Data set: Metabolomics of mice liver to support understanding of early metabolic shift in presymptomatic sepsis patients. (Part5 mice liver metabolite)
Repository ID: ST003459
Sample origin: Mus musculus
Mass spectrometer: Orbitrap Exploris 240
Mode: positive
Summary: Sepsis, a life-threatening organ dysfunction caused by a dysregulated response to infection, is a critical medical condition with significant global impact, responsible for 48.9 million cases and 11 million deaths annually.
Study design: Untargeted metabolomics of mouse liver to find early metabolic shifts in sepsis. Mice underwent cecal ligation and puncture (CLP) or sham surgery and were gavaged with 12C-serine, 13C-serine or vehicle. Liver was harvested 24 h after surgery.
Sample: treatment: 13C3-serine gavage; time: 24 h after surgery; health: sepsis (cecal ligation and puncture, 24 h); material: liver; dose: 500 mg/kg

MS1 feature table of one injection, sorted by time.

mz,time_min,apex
803.444,6.83,2.5e5
859.463,6.83,2.1e5
210.110,6.84,2.1e6
854.476,6.84,1.9e6
495.821,6.84,1.6e6
714.902,6.84,1.6e6
569.986,6.84,1.4e6
441.250,6.84,1.3e6
696.595,6.84,1.1e6
498.832,6.84,1.0e6
604.010,6.84,8.7e5
696.796,6.84,8.5e5
316.223,6.84,8.3e5
696.996,6.84,8.0e5
870.493,6.84,6.5e5
188.128,6.84,5.9e5
466.292,6.84,5.6e5
433.248,6.84,5.4e5
580.831,6.84,5.3e5
474.280,6.84,4.9e5
696.397,6.84,4.9e5
338.205,6.84,4.8e5
865.468,6.84,4.6e5
697.197,6.84,4.6e5
673.791,6.84,4.4e5
399.696,6.84,3.9e5
652.013,6.84,3.6e5
603.346,6.84,3.3e5
870.242,6.84,3.0e5
152.107,6.84,2.7e5
645.019,6.84,2.6e5
125.096,6.84,2.2e5
523.349,6.84,2.2e5
707.384,6.84,2.1e5
714.388,6.85,1.6e6
290.150,6.85,1.1e6
302.208,6.85,8.4e5
557.335,6.85,8.0e5
387.261,6.85,8.0e5
648.364,6.85,4.4e5
